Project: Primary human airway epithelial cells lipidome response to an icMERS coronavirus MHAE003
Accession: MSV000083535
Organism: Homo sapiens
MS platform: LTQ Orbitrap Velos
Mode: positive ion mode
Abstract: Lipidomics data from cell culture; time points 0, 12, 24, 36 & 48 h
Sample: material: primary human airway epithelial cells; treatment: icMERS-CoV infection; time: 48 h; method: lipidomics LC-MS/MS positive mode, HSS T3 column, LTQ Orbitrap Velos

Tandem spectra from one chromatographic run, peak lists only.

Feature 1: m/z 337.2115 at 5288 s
mz,intensity
97.1018,3
109.1003,4
123.0950,8
139.0730,3
153.1720,7
163.2006,3
169.1302,2
187.2121,3
197.2424,3
219.1738,4
250.2340,3
253.2150,3
255.2938,6
261.2610,2
275.3158,3
276.3172,3
292.3500,3
319.3934,100

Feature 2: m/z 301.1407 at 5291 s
mz,intensity
108.9092,14
133.1084,26
153.1844,61
201.2214,24
213.0067,22
215.2725,21
223.9428,35
231.2100,88
241.2198,57
242.1652,31
243.1711,90
245.2740,70
257.2978,30
265.7246,33
282.7361,100

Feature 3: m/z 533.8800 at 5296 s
mz,intensity
365.4413,6
404.7869,6
416.1180,16
436.6577,5
445.4555,5
449.3872,19
459.5145,8
461.6527,4
462.8947,4
463.8767,7
471.6733,5
475.4843,40
476.4761,20
490.5468,8
491.4350,15
492.3357,10
497.5274,10
498.5795,12
502.5228,4
515.6580,100
516.6589,79
517.5035,32

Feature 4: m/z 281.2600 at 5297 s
mz,intensity
112.9744,6
141.1781,10
150.1463,5
151.1389,14
155.1813,14
164.1931,12
169.1537,10
175.1324,9
197.2341,4
206.2397,44
207.1834,86
208.2529,6
210.2393,10
220.2264,6
221.2790,22
222.2380,26
223.2736,33
224.2799,100
225.2355,8
237.2744,16
253.1701,12

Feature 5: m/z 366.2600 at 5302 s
mz,intensity
142.1861,14
197.2318,10
202.9869,16
215.2015,15
219.2130,15
224.2090,11
227.2403,12
235.2715,20
240.1882,22
255.1067,14
261.8611,10
290.3606,13
293.3136,23
295.2979,18
304.3493,18
309.2981,18
349.3690,100

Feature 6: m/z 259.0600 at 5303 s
mz,intensity
97.1322,5
99.1209,4
138.0197,4
138.8800,3
140.0366,3
143.1841,4
149.1510,3
157.1833,9
162.2080,100
163.0484,6
171.1914,5
185.1420,61
185.8118,6
200.1579,30
213.2430,8
214.0595,8
218.0620,2
223.2350,6
229.2150,35
241.2777,76
242.2725,21

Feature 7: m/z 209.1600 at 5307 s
mz,intensity
126.1660,3
135.1753,4
149.0723,75
150.1472,2
151.1823,7
152.1807,27
152.9827,3
167.0996,51
167.8749,3
191.1851,100
192.1826,10

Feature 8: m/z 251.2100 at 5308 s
mz,intensity
124.1673,15
126.1379,3
139.1847,11
152.1829,3
154.1953,100
154.9779,6
175.1610,2
191.2246,14
194.2444,26
209.2625,4
223.2616,2
233.2721,29
234.2913,19
235.1121,3

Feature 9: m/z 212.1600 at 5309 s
mz,intensity
100.1239,19
138.0874,19
139.1325,45
141.1219,13
152.1471,34
154.1584,100
155.2024,81
169.0853,4
170.1771,29
179.2120,5
180.9796,4

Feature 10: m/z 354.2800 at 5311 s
mz,intensity
103.1338,100
175.1433,57
175.9512,3
294.2986,2
337.3399,33

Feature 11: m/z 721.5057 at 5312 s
mz,intensity
106.9163,2
184.0729,100
185.0757,5
241.7737,2
266.9911,2
436.4780,2
469.1977,3
564.0389,2
595.3358,4
630.3076,2

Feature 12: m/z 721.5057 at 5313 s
mz,intensity
184.1138,43
470.4577,7
574.9333,11
580.7753,9
595.5853,35
596.6353,8
597.7123,19
617.1055,9
623.7133,10
636.3324,27
637.3857,16
658.5436,9
660.8636,12
661.6389,31
663.6770,18
676.7672,10
677.7072,17
678.9266,12
685.6260,20
702.9330,59
704.0068,100
704.9873,18
